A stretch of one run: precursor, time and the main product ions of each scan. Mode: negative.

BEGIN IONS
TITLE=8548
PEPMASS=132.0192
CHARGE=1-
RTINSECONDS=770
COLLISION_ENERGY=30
77.013 100
91.029 86
END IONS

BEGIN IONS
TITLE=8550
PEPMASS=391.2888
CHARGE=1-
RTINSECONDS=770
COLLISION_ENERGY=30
178.204 23
256.902 24
297.260 29
331.266 100
END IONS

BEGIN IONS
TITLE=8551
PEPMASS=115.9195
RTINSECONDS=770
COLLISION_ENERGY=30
89.013 24
99.924 28
115.919 100
END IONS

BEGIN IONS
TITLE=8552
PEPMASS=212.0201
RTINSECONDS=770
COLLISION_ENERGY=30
92.049 27
136.043 21
141.000 29
146.097 43
148.112 100
156.012 19
END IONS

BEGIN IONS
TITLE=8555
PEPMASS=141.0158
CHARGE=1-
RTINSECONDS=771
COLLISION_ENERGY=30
72.427 88
77.335 97
108.885 100
END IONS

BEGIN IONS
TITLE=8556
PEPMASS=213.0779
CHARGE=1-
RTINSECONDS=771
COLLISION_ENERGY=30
92.049 1
93.053 1
136.043 1
137.046 1
141.001 1
142.004 2
147.100 4
148.112 1
149.116 9
156.012 1
157.015 1
213.078 100
END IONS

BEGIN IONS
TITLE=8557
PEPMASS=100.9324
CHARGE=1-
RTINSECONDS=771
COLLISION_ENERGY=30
86.945 1
100.932 100
END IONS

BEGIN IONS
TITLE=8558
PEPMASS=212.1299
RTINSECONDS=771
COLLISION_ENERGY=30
92.049 29
134.027 6
136.043 23
141.000 33
146.097 46
148.112 100
156.012 21
END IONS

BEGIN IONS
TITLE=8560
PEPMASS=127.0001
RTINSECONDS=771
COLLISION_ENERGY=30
79.633 75
81.641 76
99.481 100
END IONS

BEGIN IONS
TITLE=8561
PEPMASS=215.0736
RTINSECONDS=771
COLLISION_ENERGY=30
92.049 1
93.052 1
110.064 1
143.999 2
147.099 4
149.116 8
182.859 2
215.074 100
END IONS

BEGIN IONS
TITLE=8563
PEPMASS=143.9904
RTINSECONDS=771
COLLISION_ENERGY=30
144.019 100
144.044 32
144.056 46
END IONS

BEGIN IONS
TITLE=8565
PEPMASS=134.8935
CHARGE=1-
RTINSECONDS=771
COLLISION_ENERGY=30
74.928 1
82.118 1
99.925 3
134.894 100
END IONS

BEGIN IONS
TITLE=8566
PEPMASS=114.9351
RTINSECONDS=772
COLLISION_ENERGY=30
86.115 1
97.930 10
114.934 100
END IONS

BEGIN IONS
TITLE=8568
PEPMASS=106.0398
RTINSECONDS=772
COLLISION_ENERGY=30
71.373 2
73.151 2
74.831 3
76.251 2
80.106 2
92.194 2
106.040 100
END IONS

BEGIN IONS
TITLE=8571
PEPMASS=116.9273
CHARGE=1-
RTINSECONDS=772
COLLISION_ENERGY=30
90.008 1
99.925 23
116.927 100
END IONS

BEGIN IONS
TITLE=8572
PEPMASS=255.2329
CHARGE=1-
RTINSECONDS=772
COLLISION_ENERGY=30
217.567 2
255.233 100
END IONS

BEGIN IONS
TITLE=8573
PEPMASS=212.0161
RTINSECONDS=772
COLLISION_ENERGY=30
92.049 27
136.042 23
141.001 26
146.097 41
148.112 100
156.012 20
END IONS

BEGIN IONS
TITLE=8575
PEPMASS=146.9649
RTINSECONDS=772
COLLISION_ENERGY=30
83.614 97
91.677 77
97.396 100
120.288 80
130.495 83
END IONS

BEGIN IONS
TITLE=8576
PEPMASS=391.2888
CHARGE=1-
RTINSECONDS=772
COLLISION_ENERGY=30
78.126 22
97.912 21
153.640 20
196.352 20
215.617 100
331.267 84
372.012 23
END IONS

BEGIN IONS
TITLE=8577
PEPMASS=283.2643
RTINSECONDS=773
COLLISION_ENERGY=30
94.924 1
125.083 1
171.013 1
200.944 9
201.025 1
283.264 100
END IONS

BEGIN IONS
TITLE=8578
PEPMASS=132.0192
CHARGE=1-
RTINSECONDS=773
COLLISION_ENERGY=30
75.293 19
77.013 100
91.029 39
END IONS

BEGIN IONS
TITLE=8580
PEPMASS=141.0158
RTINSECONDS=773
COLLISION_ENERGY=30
72.732 82
92.026 100
105.404 99
END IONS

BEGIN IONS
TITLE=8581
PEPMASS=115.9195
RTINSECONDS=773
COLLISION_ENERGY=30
89.013 38
99.925 30
115.919 100
END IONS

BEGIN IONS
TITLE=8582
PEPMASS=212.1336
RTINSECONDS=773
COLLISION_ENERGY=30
92.049 30
134.027 6
136.043 20
141.000 32
146.097 49
148.112 100
156.011 22
END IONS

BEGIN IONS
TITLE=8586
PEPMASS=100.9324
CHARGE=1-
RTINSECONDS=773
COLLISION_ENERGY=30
71.056 1
84.888 1
100.932 100
END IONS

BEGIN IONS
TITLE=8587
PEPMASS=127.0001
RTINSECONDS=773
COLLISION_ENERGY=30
74.367 100
92.680 77
120.961 87
END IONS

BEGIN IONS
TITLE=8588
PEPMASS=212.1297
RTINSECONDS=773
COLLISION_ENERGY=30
92.049 32
134.027 5
136.043 24
141.000 34
146.097 47
148.112 100
156.011 21
END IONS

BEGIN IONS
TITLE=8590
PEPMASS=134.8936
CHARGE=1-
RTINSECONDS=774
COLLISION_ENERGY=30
99.925 1
134.894 100
END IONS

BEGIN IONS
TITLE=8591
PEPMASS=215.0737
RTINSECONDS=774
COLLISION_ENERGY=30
92.049 1
93.052 1
144.000 1
147.099 5
149.116 8
182.858 4
215.074 100
END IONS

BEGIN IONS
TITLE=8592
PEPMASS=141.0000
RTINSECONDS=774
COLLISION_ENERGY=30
72.950 96
78.641 96
86.308 100
END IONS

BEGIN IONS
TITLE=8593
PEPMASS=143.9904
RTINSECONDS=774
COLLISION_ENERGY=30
123.109 97
142.133 100
END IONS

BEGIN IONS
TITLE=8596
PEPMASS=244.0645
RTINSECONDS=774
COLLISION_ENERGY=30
100.932 33
115.920 100
116.928 3
120.832 2
151.100 2
158.975 38
166.033 2
184.043 24
185.910 2
217.900 10
220.193 3
END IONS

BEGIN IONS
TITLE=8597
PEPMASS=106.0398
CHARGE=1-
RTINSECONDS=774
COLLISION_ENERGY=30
77.715 3
90.009 3
106.040 100
END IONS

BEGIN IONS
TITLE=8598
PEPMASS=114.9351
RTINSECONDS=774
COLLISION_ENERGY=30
97.930 12
114.934 100
END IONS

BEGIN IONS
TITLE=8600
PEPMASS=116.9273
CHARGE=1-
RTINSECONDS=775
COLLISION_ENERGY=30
99.925 23
116.927 100
END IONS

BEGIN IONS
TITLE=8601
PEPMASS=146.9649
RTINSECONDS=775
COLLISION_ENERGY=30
94.896 92
142.085 83
144.988 100
END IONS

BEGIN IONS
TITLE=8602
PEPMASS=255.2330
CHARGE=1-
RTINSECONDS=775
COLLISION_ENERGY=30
217.573 2
255.233 100
END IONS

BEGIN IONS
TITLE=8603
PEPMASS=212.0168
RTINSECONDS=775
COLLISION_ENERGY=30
92.049 30
136.043 23
141.000 33
146.097 46
148.112 100
156.012 22
END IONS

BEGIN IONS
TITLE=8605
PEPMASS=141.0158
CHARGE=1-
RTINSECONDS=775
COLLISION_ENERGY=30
88.768 96
126.224 81
128.708 83
141.018 100
END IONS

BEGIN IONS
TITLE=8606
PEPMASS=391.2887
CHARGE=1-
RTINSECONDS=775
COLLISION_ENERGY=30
122.109 82
158.975 90
254.780 85
266.728 100
END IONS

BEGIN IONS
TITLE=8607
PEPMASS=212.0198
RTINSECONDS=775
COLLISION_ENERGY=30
92.049 29
134.027 5
136.043 23
141.000 31
146.097 41
148.112 100
156.011 23
END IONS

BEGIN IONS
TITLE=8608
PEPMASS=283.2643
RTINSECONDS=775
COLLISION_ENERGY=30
78.958 1
118.969 1
200.944 5
201.025 1
283.264 100
END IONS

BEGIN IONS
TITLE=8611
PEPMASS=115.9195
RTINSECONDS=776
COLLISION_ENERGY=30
76.023 8
89.013 51
99.925 32
115.920 100
END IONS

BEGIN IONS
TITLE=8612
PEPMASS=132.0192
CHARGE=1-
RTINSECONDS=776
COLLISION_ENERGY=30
77.013 100
91.029 50
105.045 25
END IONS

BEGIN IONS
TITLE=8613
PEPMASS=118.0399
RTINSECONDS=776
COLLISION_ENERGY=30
91.029 27
100.925 100
101.060 6
118.040 68
END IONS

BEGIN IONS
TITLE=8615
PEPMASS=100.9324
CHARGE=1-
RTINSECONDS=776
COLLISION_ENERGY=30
73.970 1
100.932 100
END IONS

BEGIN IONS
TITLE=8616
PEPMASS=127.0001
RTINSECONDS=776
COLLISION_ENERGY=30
71.282 100
75.433 99
END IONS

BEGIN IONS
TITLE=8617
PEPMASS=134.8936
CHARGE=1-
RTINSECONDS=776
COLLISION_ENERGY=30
99.925 1
113.136 1
134.894 100
END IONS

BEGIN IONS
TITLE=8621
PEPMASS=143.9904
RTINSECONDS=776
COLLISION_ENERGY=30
83.062 86
106.789 100
END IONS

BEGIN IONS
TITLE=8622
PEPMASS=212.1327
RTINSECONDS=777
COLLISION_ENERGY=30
92.049 30
134.027 5
136.043 23
141.001 32
146.097 47
148.112 100
156.012 20
END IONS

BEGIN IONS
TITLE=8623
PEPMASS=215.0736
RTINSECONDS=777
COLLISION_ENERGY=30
93.052 1
143.999 1
147.100 4
149.116 11
159.010 1
182.857 3
215.073 100
END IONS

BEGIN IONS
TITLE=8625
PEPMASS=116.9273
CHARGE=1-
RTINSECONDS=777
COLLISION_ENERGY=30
90.008 1
99.925 23
116.927 100
END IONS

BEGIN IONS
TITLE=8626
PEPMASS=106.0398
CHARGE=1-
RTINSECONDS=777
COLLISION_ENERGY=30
89.300 3
106.040 100
END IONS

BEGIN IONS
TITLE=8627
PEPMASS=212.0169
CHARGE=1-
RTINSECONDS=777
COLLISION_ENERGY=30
92.049 31
134.027 6
136.043 19
141.000 29
146.096 44
148.112 100
156.011 19
212.013 8
END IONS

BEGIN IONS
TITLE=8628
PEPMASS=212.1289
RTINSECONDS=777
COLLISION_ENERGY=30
92.049 30
136.043 25
141.001 27
146.097 46
148.112 100
156.011 23
END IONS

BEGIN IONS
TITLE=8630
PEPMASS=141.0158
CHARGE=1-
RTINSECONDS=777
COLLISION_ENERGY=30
88.370 100
96.599 97
END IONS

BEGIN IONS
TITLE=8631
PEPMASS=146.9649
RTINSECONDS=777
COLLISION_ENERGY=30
146.636 100
END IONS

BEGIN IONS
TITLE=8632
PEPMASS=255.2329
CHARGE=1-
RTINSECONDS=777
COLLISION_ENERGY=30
215.665 2
255.233 100
END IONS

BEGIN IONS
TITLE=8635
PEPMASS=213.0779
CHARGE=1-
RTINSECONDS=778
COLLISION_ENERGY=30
92.049 2
93.053 2
136.043 1
137.046 1
141.001 1
142.004 2
147.100 3
148.112 1
149.116 9
156.012 1
157.015 1
213.078 100
END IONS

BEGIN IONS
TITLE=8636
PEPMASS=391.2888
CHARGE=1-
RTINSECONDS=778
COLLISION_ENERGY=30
80.008 45
84.963 44
116.936 48
143.905 43
156.850 48
331.271 100
END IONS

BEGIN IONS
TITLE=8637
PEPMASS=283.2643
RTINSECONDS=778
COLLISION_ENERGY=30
94.923 1
200.943 5
201.025 1
283.264 100
END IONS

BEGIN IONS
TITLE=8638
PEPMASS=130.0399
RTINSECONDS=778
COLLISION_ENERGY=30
89.013 49
91.352 9
130.040 100
END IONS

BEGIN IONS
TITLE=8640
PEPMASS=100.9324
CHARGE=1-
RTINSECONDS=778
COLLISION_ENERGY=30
83.027 1
84.869 1
100.932 100
END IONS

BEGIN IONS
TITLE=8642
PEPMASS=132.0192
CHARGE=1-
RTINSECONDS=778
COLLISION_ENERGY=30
77.013 100
91.029 24
132.019 28
END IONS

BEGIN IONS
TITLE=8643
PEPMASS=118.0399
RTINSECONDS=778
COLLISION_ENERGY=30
91.029 38
100.925 100
118.040 76
END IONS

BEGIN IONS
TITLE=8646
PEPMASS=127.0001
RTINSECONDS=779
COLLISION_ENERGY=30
92.167 90
106.063 100
END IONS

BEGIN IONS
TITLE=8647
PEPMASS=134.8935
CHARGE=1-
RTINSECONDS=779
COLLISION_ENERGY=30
99.924 3
134.894 100
END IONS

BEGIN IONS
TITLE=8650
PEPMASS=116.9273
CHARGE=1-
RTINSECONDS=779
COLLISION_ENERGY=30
90.008 1
99.925 23
116.927 100
END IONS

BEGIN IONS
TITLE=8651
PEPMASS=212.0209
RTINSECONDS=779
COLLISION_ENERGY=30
92.049 32
136.042 21
141.000 29
146.097 43
148.112 100
156.011 19
END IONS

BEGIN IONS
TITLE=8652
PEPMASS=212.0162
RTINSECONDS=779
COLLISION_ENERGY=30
92.049 29
136.043 20
141.000 32
146.096 46
148.112 100
156.012 18
212.015 5
END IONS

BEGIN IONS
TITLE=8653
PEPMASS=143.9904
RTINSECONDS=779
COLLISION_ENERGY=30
108.506 100
126.588 100
137.589 95
END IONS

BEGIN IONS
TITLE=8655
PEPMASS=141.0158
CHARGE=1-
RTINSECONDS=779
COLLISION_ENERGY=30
70.989 78
141.019 100
END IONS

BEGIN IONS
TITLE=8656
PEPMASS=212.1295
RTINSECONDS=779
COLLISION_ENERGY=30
92.049 34
134.027 5
136.043 24
141.000 37
146.097 50
148.112 100
156.012 25
END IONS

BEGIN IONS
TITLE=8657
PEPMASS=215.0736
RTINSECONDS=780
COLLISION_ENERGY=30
92.049 1
93.052 1
142.996 1
143.999 1
147.099 5
149.115 10
159.010 1
180.841 1
182.857 1
215.073 100
END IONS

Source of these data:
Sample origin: Homo sapiens
MS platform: Thermo Q Exactive HF hybrid Orbitrap
Study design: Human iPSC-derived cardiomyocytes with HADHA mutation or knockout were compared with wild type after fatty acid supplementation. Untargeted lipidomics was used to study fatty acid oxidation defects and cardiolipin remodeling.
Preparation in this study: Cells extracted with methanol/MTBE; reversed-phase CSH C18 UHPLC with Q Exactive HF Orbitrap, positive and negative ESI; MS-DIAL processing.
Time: 12 days
Genotype: wild type
Treatment: fatty acid supplementation
Material: iPSC-derived cardiomyocytes
Method: reversed phase C18, negative mode
Mass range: lowmz
Project: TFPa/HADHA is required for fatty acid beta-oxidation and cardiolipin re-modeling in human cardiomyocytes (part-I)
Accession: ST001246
